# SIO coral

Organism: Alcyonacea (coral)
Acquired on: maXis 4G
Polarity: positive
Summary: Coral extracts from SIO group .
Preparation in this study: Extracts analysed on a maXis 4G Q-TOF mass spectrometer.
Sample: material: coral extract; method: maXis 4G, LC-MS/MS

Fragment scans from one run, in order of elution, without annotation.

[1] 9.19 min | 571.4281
mz_values = { 133.085,565.392,562.916,571.428,177.111,377.214,563.413,565.891,221.139,341.336,385.365,144.077,131.069,333.189,437.269,566.397,199.091,439.253 };
intensity_values = { 100,92,88,83,75,62,56,51,42,36,30,29,25,25,25,25,24,24 };

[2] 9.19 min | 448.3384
mz_values = { 366.337,448.338,367.338,368.340,445.233,144.096,131.037,102.092,366.253,366.428,145.100 };
intensity_values = { 100,70,33,7,4,3,3,3,3,3,2 };

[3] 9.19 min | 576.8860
mz_values = { 576.885,574.405,573.906,574.908,565.893,566.398,177.113,565.392,133.085,377.217,341.338,221.136,166.090,525.284,358.266,333.187,254.142,232.130 };
intensity_values = { 100,27,23,19,14,11,10,9,9,6,6,6,5,5,5,5,5,5 };

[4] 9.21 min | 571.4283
mz_values = { 133.085,177.111,565.393,562.914,563.419,571.426,439.249,385.365,341.343,569.314,421.239,377.208,166.091,239.148,199.125,283.175,309.197,333.185 };
intensity_values = { 100,96,74,54,53,48,48,34,32,29,27,24,23,23,22,21,21,21 };

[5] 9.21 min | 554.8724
mz_values = { 554.873,177.111,552.392,552.894,551.888,543.881,544.379,543.379,166.090,133.085,525.288,341.339,188.103,417.241,175.091,417.740,421.241,377.214 };
intensity_values = { 100,27,25,17,16,15,14,13,12,12,12,11,10,9,9,8,8,8 };

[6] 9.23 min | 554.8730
mz_values = { 554.872,551.894,543.883,552.394,177.109,133.087,377.211,543.378,254.142,552.898,232.131,544.386,341.343,166.092,188.103,526.291,283.178,421.240 };
intensity_values = { 100,29,29,26,24,14,14,14,13,13,10,10,8,7,6,6,6,5 };

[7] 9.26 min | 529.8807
mz_values = { 521.365,529.880,177.110,133.086,521.866,525.288,395.223,518.890,341.341,527.402,210.115,519.391,519.886,276.154,421.235,221.140,392.748,166.087 };
intensity_values = { 100,89,85,69,63,47,44,41,35,34,32,30,24,21,21,20,18,18 };

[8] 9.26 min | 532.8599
mz_values = { 532.860,521.867,521.362,530.382,529.881,177.112,133.086,253.288,395.224,210.116,472.330,385.350,530.890,377.211,522.367,221.133,336.755,166.091 };
intensity_values = { 100,23,22,18,17,16,15,14,11,10,9,9,9,9,9,8,8,8 };

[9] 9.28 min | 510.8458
mz_values = { 510.845,499.859,177.111,210.117,508.367,499.356,373.207,481.259,178.112,377.213,188.098,133.087,419.223,327.204,166.085,463.262,507.863,122.062 };
intensity_values = { 100,35,31,30,28,27,23,20,19,17,17,16,14,12,12,12,11,11 };

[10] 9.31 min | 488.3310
mz_values = { 488.329,477.342,177.111,289.162,133.085,351.203,482.262,421.240,481.263,486.360,483.938,124.075,437.232,485.850,477.838,443.301 };
intensity_values = { 100,17,13,11,11,10,10,8,8,8,8,7,7,7,6,5 };

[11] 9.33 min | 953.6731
mz_values = { 953.675,950.724,949.717,177.112,576.851,223.163,134.086,934.639,674.307,175.097,673.309,948.721 };
intensity_values = { 100,23,16,13,5,5,4,4,3,3,3,3 };

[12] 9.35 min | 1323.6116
mz_values = { 673.299,674.303,675.301,1323.614,676.306,674.205,651.324,673.172 };
intensity_values = { 100,42,11,6,3,2,2,2 };

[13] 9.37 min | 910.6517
mz_values = { 910.651,906.713,770.508,173.088,311.269,888.667,905.724,908.527,573.304 };
intensity_values = { 100,10,8,7,7,5,5,5,5 };

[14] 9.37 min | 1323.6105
mz_values = { 673.301,674.301,675.305,1323.611,651.326,641.274,631.250,652.313,677.327,669.331,674.219,675.220,1319.651,674.461 };
intensity_values = { 100,41,11,10,6,4,4,3,3,3,3,2,2,2 };

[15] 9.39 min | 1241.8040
mz_values = { 673.298,674.302,675.302,674.200 };
intensity_values = { 100,36,19,3 };

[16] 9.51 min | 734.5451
mz_values = { 734.544,592.497,238.251,311.259,247.074,731.610,203.119,591.493,732.544,226.246,538.517,556.531,571.462 };
intensity_values = { 100,13,13,12,11,11,9,9,9,8,8,7,7 };

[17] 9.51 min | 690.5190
mz_values = { 690.519,687.573,135.085,212.146,335.163 };
intensity_values = { 100,4,4,4,2 };

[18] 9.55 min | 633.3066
mz_values = { 591.258,633.306,592.263,531.237,593.267,532.241,487.248,547.261,459.249,503.239,518.245,560.227,573.278,165.132,574.298,473.228,591.534,488.225 };
intensity_values = { 100,78,34,25,16,15,10,8,7,7,6,6,6,6,5,5,5,4 };

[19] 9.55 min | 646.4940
mz_values = { 646.492,549.241,531.236,633.301,521.245,637.285,113.132,573.291,644.372,150.031,547.232,459.222,591.271,473.241 };
intensity_values = { 100,6,5,5,4,4,4,4,4,4,3,3,3,3 };

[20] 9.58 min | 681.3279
mz_values = { 681.328,479.241,594.318,551.262,579.290,535.304,547.234,552.268,502.239,580.288,589.278,590.284,595.319,480.247,491.219,448.261,290.074,493.253 };
intensity_values = { 100,23,22,18,18,18,12,12,11,10,9,8,8,8,8,8,7,7 };

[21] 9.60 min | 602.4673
mz_values = { 602.468,179.135,175.146,211.089,215.126 };
intensity_values = { 100,7,6,5,5 };

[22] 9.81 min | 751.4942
mz_values = { 751.493,495.290,496.295,311.254,312.259,237.225,255.257,312.221,221.088,480.221,121.095,313.256,497.284 };
intensity_values = { 100,89,26,24,24,10,9,8,8,7,6,5,5 };

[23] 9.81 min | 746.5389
mz_values = { 311.256,312.260,495.288,549.449,163.151,311.175,577.507,423.380,685.474,638.610,179.172,239.131,536.833,123.121,313.256,95.084,311.130,550.470 };
intensity_values = { 100,51,13,12,8,6,6,5,5,5,5,5,5,4,4,4,4,4 };

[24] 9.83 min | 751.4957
mz_values = { 751.494,495.291,496.296,311.257,312.258,243.087,123.119,127.039,473.310,497.303,314.235,185.043,313.265,183.067,313.233,498.304,311.222,495.204 };
intensity_values = { 100,82,22,18,10,6,5,5,4,4,4,4,4,4,4,4,3,3 };

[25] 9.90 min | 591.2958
mz_values = { 503.243,591.295,521.254,563.301,504.248,549.252,476.219,522.257,564.302,550.254,461.204,477.225,488.227,433.197,489.229,493.260,505.244,503.322 };
intensity_values = { 100,97,54,42,36,27,25,18,14,9,8,7,6,6,6,6,5,5 };

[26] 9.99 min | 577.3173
mz_values = { 577.318,535.269,536.273,507.273,508.277,447.213,517.256,435.257,537.274,461.234,549.319,534.260,436.260,434.198,506.232,434.253,433.204,461.187 };
intensity_values = { 100,84,31,18,10,9,9,8,7,7,5,4,4,4,3,3,3,3 };

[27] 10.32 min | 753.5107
mz_values = { 495.292,753.509,311.256,496.295,497.295,312.257,237.220,243.083,477.302,474.309,324.325,314.227,751.195,499.296,314.283,495.220,253.085,506.686 };
intensity_values = { 100,96,39,33,15,14,11,8,8,7,7,6,6,5,5,5,5,5 };

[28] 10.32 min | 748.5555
mz_values = { 311.256,312.260,135.116,137.130,495.288,577.314,237.221,265.141,551.461,112.119,189.091,121.100,109.026,145.050,149.130,107.085,219.199,311.187 };
intensity_values = { 100,18,9,7,7,7,6,6,5,5,5,5,4,4,4,4,3,3 };

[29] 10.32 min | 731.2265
mz_values = { 311.258,312.264,731.221,729.236,243.089,311.218,121.101,653.201,475.240,713.202,591.506,673.460,727.966,312.119,339.264,551.469,729.192,611.145 };
intensity_values = { 100,17,13,9,8,8,7,7,7,7,7,7,7,6,6,6,5,5 };

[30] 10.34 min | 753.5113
mz_values = { 753.512,495.291,496.294,497.305,311.260,750.527,312.264,189.091,312.231,238.222,751.526,354.746,499.268,241.068,149.128,253.077,203.133,423.270 };
intensity_values = { 100,87,43,20,15,11,10,9,8,8,8,8,7,7,6,6,6,6 };

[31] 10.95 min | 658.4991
mz_values = { 225.075,658.496,467.335,207.065,197.083,656.477,601.441,355.210,179.069,549.336,546.374,243.083,489.316,226.078,161.059,468.338,208.068,432.236 };
intensity_values = { 100,50,35,34,23,23,22,21,21,18,17,17,16,15,14,11,11,10 };

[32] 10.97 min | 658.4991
mz_values = { 225.074,658.498,207.065,179.068,355.207,601.441,467.332,161.059,489.319,546.378,377.188,133.065,226.079,656.482,197.080,243.086,208.069,180.075 };
intensity_values = { 100,47,28,20,20,18,16,15,15,14,12,12,12,12,11,11,11,10 };

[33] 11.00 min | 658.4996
mz_values = { 225.075,658.502,546.374,489.316,547.376,207.066,467.336,179.067,337.197,161.058,437.214,601.437,243.076,549.334,304.109,119.049,435.249,602.452 };
intensity_values = { 100,95,36,35,24,18,18,16,12,12,11,10,10,10,10,9,9,9 };

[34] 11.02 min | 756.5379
mz_values = { 756.540,320.149,696.521,584.392,644.417,256.131,645.411,321.153,472.267,228.138,274.142,300.064,322.166,754.025,302.131,532.290,317.178,265.106 };
intensity_values = { 100,47,30,23,17,12,12,12,12,11,11,10,10,10,10,10,8,8 };

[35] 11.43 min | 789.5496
mz_values = { 789.550,279.083,297.096,787.581,729.531,674.462,617.403,730.532,786.586,235.095,298.102,207.101,261.078,786.008,205.083,233.086,236.102,161.092 };
intensity_values = { 100,29,28,22,19,18,18,13,13,13,13,11,11,11,8,8,8,8 };

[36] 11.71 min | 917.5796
mz_values = { 917.579,579.260,639.279,580.264,607.256,565.246,552.272,640.284,566.247,885.552,503.243,608.256,606.248,521.255,581.267,553.273,886.554,547.232 };
intensity_values = { 100,58,40,34,32,31,18,15,15,13,13,12,12,9,9,8,8,7 };

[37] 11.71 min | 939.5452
mz_values = { 601.229,602.231,603.233,939.543,556.185,555.185,629.228,630.223,574.240,604.223,601.316,575.251,526.214,660.243,628.214,525.221,586.205,880.529 };
intensity_values = { 100,63,22,21,11,10,8,8,8,7,7,7,5,5,5,4,4,4 };

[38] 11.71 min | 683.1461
mz_values = { 663.448,495.267,551.331,608.397,552.333,664.457,496.265,203.126,341.188,607.390,439.207,385.743,371.257,207.138,665.456,550.990,551.490,609.388 };
intensity_values = { 100,71,57,53,51,43,32,25,22,17,15,15,13,12,12,12,12,12 };

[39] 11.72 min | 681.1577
mz_values = { 663.454,551.325,664.455,495.264,607.389,552.329,496.268,608.388,665.456,609.395,439.195,495.192,610.400,677.399,665.400,553.330,419.232,117.088 };
intensity_values = { 100,59,48,44,30,29,23,15,8,8,8,5,5,5,4,4,4,4 };

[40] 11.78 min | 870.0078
mz_values = { 591.565,870.010,592.571,593.571,175.223,532.522,531.515,868.135,305.368,592.461,563.554,319.387 };
intensity_values = { 100,59,32,11,5,4,3,3,3,3,3,2 };

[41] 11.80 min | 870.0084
mz_values = { 591.565,870.005,592.569,593.576,532.527,487.515,207.242,592.467,594.585,559.526,577.624,868.108,273.109,592.504,193.249,557.541,533.527,189.170 };
intensity_values = { 100,70,48,5,5,4,4,4,4,4,4,3,3,3,3,3,3,3 };

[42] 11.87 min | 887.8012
mz_values = { 591.414,887.799,609.429,531.376,592.417,559.380,610.433,608.421,549.394,532.380,550.394,548.383,593.418,560.385,503.374,485.362,869.783,521.398 };
intensity_values = { 100,72,46,42,39,23,21,19,19,14,11,10,10,7,7,6,6,5 };

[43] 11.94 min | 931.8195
mz_values = { 931.820,565.384,593.422,653.458,503.364,594.419,566.386,607.399,654.454,606.398,800.748,595.417,929.814,567.423,799.763,885.762,886.751,566.427 };
intensity_values = { 100,55,53,48,40,40,38,33,24,18,17,17,16,15,15,14,13,13 };

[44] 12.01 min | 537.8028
mz_values = { 537.800,508.549 };
intensity_values = { 100,11 };

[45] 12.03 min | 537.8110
mz_values = { 537.809,379.869 };
intensity_values = { 100,20 };

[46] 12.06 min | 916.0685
mz_values = { 591.563,916.069,592.566,577.574,559.513,531.512,638.628,579.555,637.626,639.606,532.513,590.556,516.513,560.522,607.564,351.295,870.003,503.500 };
intensity_values = { 100,43,28,27,23,22,15,13,11,11,10,10,9,9,8,8,8,7 };
